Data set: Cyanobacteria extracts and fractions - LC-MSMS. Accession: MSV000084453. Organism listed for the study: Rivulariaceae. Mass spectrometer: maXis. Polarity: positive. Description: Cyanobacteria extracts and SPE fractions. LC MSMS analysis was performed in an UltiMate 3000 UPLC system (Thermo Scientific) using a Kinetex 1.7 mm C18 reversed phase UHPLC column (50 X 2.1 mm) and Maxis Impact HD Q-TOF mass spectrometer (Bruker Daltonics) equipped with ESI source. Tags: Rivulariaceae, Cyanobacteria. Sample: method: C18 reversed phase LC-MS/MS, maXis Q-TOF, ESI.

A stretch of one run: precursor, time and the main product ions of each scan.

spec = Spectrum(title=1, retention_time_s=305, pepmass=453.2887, peaks=[(128.005, 20), (171.016, 2), (320.248, 2), (348.235, 4), (366.253, 41), (367.257, 9), (391.285, 3), (435.278, 12), (436.282, 5), (453.288, 100)])

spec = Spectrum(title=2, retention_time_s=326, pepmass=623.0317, peaks=[(393.964, 20), (413.970, 12), (415.966, 10), (455.982, 16), (475.990, 20), (477.985, 32), (540.004, 90), (541.005, 10), (558.015, 29), (623.032, 100)])

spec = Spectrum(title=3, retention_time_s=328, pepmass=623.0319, peaks=[(331.943, 9), (393.962, 17), (413.970, 12), (415.965, 10), (455.982, 17), (475.989, 16), (477.985, 31), (540.004, 83), (558.015, 27), (623.032, 100)])

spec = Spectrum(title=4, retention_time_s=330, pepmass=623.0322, peaks=[(393.963, 15), (413.971, 12), (415.966, 11), (455.983, 15), (475.990, 17), (477.985, 29), (540.004, 78), (541.007, 10), (558.015, 27), (623.032, 100)])

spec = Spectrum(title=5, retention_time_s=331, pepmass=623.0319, peaks=[(331.943, 10), (393.963, 19), (413.969, 12), (415.966, 12), (455.982, 17), (475.990, 17), (477.986, 31), (540.003, 84), (558.015, 26), (623.032, 100)])

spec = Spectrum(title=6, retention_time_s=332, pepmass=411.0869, peaks=[(188.896, 3), (402.391, 3), (411.087, 100)])

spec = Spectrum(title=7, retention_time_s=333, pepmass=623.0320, peaks=[(331.942, 10), (393.963, 17), (413.971, 12), (415.966, 10), (455.982, 18), (475.990, 18), (477.985, 33), (540.004, 86), (558.016, 28), (623.031, 100)])

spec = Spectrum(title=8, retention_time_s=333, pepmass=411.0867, peaks=[(214.898, 2), (284.902, 2), (330.963, 2), (411.086, 100)])

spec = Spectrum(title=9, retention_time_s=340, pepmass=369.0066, peaks=[(186.901, 5), (188.897, 7), (206.912, 11), (214.897, 5), (254.880, 6), (274.919, 5), (283.249, 100), (355.947, 5)])

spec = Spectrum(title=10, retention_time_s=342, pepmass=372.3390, peaks=[(283.250, 100), (284.253, 22), (297.976, 8), (372.339, 6)])

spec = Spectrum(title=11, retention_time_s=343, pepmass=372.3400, peaks=[(95.053, 5), (247.918, 5), (254.904, 4), (283.249, 100), (284.252, 14), (297.972, 5), (311.934, 4), (355.944, 4), (372.342, 7)])

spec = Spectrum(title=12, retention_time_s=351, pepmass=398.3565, peaks=[(85.065, 4), (109.076, 6), (116.944, 6), (194.917, 4), (309.266, 100), (310.271, 18), (311.299, 6), (398.354, 9)])

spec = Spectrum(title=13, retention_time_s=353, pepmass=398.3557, peaks=[(194.918, 5), (309.267, 100), (310.268, 14), (398.356, 13)])

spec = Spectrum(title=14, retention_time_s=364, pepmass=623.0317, peaks=[(331.943, 11), (393.964, 18), (413.969, 11), (415.966, 11), (455.982, 17), (475.988, 18), (477.986, 32), (540.003, 80), (558.014, 28), (623.032, 100)])

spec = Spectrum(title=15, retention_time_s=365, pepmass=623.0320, peaks=[(393.962, 21), (413.972, 13), (415.966, 11), (455.983, 16), (475.990, 19), (477.985, 32), (540.004, 85), (541.007, 11), (558.016, 26), (623.031, 100)])

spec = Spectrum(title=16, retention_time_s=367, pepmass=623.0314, peaks=[(331.944, 9), (393.963, 14), (413.970, 10), (415.965, 11), (455.982, 14), (475.989, 16), (477.985, 27), (540.004, 74), (558.016, 23), (623.031, 100)])

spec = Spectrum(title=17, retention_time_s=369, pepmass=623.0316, peaks=[(331.944, 12), (393.964, 19), (413.971, 14), (415.965, 14), (455.983, 18), (475.990, 20), (477.985, 37), (540.004, 97), (558.015, 30), (623.032, 100)])

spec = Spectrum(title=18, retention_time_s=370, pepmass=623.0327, peaks=[(331.943, 10), (393.964, 18), (413.970, 13), (415.966, 10), (455.983, 14), (475.989, 18), (477.985, 29), (540.004, 82), (558.015, 27), (623.032, 100)])

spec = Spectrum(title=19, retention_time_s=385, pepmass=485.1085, peaks=[(210.905, 1), (225.042, 1), (300.052, 1), (301.051, 1), (396.842, 1), (485.109, 100)])

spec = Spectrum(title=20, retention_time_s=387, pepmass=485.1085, peaks=[(219.466, 6), (485.109, 100)])

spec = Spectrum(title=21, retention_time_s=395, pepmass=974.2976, peaks=[(158.943, 5), (353.257, 100), (354.261, 24), (355.174, 4), (644.010, 52), (645.023, 13)])

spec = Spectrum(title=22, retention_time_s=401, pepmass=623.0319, peaks=[(393.963, 17), (413.970, 10), (415.964, 11), (455.982, 15), (475.989, 15), (477.985, 29), (540.004, 77), (541.006, 9), (558.015, 24), (623.032, 100)])

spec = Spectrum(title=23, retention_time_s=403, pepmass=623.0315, peaks=[(331.943, 9), (393.963, 20), (413.970, 11), (415.966, 11), (455.982, 19), (475.990, 18), (477.986, 33), (540.003, 81), (558.015, 26), (623.031, 100)])

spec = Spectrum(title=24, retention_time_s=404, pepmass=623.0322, peaks=[(331.943, 9), (393.962, 15), (413.970, 11), (415.965, 11), (455.982, 15), (475.989, 18), (477.985, 32), (540.004, 76), (558.014, 23), (623.032, 100)])

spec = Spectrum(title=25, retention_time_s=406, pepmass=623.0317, peaks=[(331.944, 9), (393.964, 19), (413.971, 11), (455.983, 16), (475.989, 19), (477.985, 33), (540.004, 88), (541.006, 11), (558.015, 27), (623.032, 100)])

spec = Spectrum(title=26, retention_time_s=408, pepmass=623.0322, peaks=[(393.963, 15), (413.971, 10), (415.965, 11), (455.983, 14), (475.989, 17), (477.986, 30), (540.004, 81), (541.006, 10), (558.015, 26), (623.032, 100)])

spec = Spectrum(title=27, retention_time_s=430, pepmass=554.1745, peaks=[(223.046, 95), (224.049, 19), (225.025, 45), (266.982, 23), (284.997, 54), (299.048, 58), (355.062, 100), (356.060, 40), (357.057, 23), (371.092, 21)])

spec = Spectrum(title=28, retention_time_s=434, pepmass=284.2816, peaks=[(81.036, 5), (102.060, 10), (135.089, 5), (147.089, 7), (240.253, 6), (284.281, 100)])

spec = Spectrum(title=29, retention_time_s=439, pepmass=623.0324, peaks=[(393.963, 16), (413.971, 12), (415.966, 11), (455.983, 15), (475.990, 18), (477.986, 30), (540.004, 81), (541.006, 10), (558.015, 27), (623.032, 100)])

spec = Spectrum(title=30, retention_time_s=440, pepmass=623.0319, peaks=[(393.964, 16), (413.970, 12), (415.966, 10), (455.981, 15), (475.990, 16), (477.985, 31), (540.004, 81), (541.008, 10), (558.015, 25), (623.032, 100)])

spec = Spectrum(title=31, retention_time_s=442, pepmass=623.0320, peaks=[(331.944, 9), (393.963, 17), (413.970, 12), (415.968, 11), (455.982, 14), (475.990, 18), (477.985, 30), (540.004, 76), (558.014, 26), (623.032, 100)])

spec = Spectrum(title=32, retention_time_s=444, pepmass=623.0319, peaks=[(331.944, 11), (393.963, 18), (413.969, 12), (415.965, 11), (455.983, 17), (475.989, 19), (477.985, 34), (540.004, 80), (558.016, 27), (623.032, 100)])

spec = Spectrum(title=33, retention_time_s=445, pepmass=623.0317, peaks=[(331.944, 10), (393.965, 18), (413.970, 11), (415.966, 11), (455.982, 16), (475.988, 15), (477.986, 34), (540.003, 87), (558.015, 27), (623.032, 100)])

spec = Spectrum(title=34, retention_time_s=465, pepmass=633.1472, peaks=[(62.944, 3), (90.946, 4), (184.868, 14), (226.857, 7), (227.029, 3), (294.850, 4), (329.236, 5), (346.777, 6), (357.056, 3), (633.150, 100)])

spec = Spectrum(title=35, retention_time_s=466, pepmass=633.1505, peaks=[(184.867, 1), (223.045, 1), (225.037, 1), (284.809, 1), (286.994, 1), (346.778, 1), (355.064, 1), (356.057, 1), (357.059, 2), (633.150, 100)])

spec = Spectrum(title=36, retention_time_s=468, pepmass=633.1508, peaks=[(223.047, 1), (225.042, 1), (284.996, 1), (301.047, 1), (355.061, 1), (356.063, 1), (357.058, 2), (633.151, 100)])

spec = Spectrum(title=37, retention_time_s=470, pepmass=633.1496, peaks=[(80.915, 2), (158.942, 3), (184.868, 4), (226.933, 3), (301.046, 2), (346.780, 2), (355.062, 3), (357.056, 2), (358.055, 2), (633.151, 100)])

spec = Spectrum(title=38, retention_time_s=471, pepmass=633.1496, peaks=[(64.942, 3), (184.868, 18), (284.797, 3), (294.850, 3), (346.777, 5), (362.840, 3), (363.840, 3), (420.783, 2), (532.448, 2), (633.150, 100)])

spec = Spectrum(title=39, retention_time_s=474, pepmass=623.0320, peaks=[(393.964, 18), (413.969, 12), (415.967, 10), (455.982, 17), (475.990, 19), (477.986, 31), (540.004, 80), (541.003, 8), (558.015, 28), (623.032, 100)])

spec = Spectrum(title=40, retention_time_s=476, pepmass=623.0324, peaks=[(393.964, 21), (413.970, 11), (415.965, 11), (455.983, 16), (475.990, 20), (477.985, 31), (540.004, 83), (541.006, 10), (558.015, 26), (623.031, 100)])

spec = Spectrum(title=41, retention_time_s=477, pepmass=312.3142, peaks=[(88.043, 5), (111.086, 5), (149.105, 5), (184.869, 22), (218.847, 5), (310.298, 6), (312.315, 100)])

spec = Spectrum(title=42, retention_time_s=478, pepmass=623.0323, peaks=[(393.963, 19), (413.969, 11), (415.967, 11), (455.984, 17), (475.989, 17), (477.985, 36), (540.005, 83), (541.006, 11), (558.016, 27), (623.032, 100)])

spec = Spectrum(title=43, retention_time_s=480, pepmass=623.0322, peaks=[(393.963, 17), (413.970, 10), (415.966, 10), (455.984, 16), (475.990, 18), (477.986, 30), (540.004, 82), (541.007, 8), (558.015, 27), (623.032, 100)])

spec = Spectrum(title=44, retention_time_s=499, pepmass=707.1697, peaks=[(140.041, 2), (184.867, 2), (200.931, 2), (225.040, 1), (284.799, 3), (341.004, 1), (346.777, 1), (357.061, 3), (446.713, 2), (707.171, 100)])

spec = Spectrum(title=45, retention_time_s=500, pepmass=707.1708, peaks=[(223.045, 1), (299.049, 1), (301.046, 1), (355.062, 2), (356.060, 2), (357.059, 3), (358.059, 1), (361.018, 1), (431.080, 1), (707.171, 100)])

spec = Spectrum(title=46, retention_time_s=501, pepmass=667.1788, peaks=[(149.020, 16), (167.031, 18), (225.025, 27), (239.077, 23), (284.998, 24), (341.007, 30), (355.060, 31), (359.019, 100), (360.019, 26), (429.082, 24)])

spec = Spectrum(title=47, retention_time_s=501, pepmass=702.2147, peaks=[(223.045, 31), (281.036, 19), (284.996, 30), (299.051, 44), (355.061, 100), (356.061, 35), (357.059, 18), (359.020, 34), (371.093, 26), (429.083, 18)])

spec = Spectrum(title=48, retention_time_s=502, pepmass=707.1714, peaks=[(107.936, 2), (184.867, 3), (200.931, 4), (284.801, 2), (343.006, 2), (346.779, 3), (356.063, 2), (357.056, 3), (358.062, 2), (707.171, 100)])

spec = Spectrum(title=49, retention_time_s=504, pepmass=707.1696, peaks=[(184.868, 6), (190.882, 4), (200.934, 13), (284.800, 16), (346.776, 6), (369.786, 5), (371.152, 5), (437.200, 5), (446.709, 5), (707.173, 100)])

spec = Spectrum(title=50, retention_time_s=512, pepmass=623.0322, peaks=[(331.942, 10), (393.962, 19), (413.970, 11), (415.967, 10), (455.983, 15), (475.989, 17), (477.984, 30), (540.003, 74), (558.014, 26), (623.031, 100)])

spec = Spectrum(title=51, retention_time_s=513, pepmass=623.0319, peaks=[(331.944, 11), (393.963, 20), (413.971, 11), (455.982, 15), (475.990, 16), (477.985, 31), (540.004, 87), (541.006, 12), (558.014, 28), (623.032, 100)])

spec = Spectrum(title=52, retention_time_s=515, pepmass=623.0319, peaks=[(393.963, 19), (413.970, 11), (415.966, 11), (455.982, 16), (475.989, 16), (477.986, 31), (540.004, 85), (541.008, 11), (558.014, 27), (623.032, 100)])

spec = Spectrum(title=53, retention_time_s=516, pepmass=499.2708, peaks=[(158.942, 5), (162.879, 9), (184.866, 13), (185.869, 3), (242.831, 3), (252.861, 5), (284.800, 9), (285.801, 6), (497.275, 4), (499.271, 100)])

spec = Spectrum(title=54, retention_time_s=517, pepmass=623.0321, peaks=[(331.943, 10), (393.963, 21), (413.970, 11), (415.968, 11), (455.984, 15), (475.990, 17), (477.986, 34), (540.005, 84), (558.016, 28), (623.032, 100)])

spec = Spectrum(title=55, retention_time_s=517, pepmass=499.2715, peaks=[(80.915, 4), (158.939, 2), (162.884, 7), (182.868, 3), (184.867, 12), (252.859, 3), (284.802, 4), (302.811, 3), (346.781, 3), (499.270, 100)])

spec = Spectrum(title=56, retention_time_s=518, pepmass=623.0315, peaks=[(331.943, 10), (393.964, 19), (413.971, 11), (415.967, 11), (455.982, 17), (475.990, 20), (477.985, 35), (540.004, 84), (558.016, 26), (623.031, 100)])

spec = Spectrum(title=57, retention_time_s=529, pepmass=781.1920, peaks=[(184.868, 2), (224.049, 2), (284.804, 3), (300.053, 2), (352.794, 3), (355.063, 4), (357.060, 4), (361.021, 2), (429.089, 2), (781.192, 100)])

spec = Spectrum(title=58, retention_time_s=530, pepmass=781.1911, peaks=[(223.047, 2), (284.804, 1), (284.999, 1), (299.050, 2), (301.047, 1), (355.062, 3), (356.060, 2), (357.061, 3), (359.023, 1), (781.191, 100)])

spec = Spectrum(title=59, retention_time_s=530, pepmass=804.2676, peaks=[(284.798, 24), (355.061, 23), (359.047, 62), (371.096, 19), (467.099, 99), (468.099, 40), (469.095, 28), (541.119, 100), (542.125, 46), (543.115, 34)])

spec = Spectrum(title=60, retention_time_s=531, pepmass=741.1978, peaks=[(147.039, 20), (149.020, 31), (167.033, 26), (239.079, 30), (281.037, 29), (299.049, 100), (300.049, 25), (355.062, 21), (359.019, 41), (415.030, 28)])
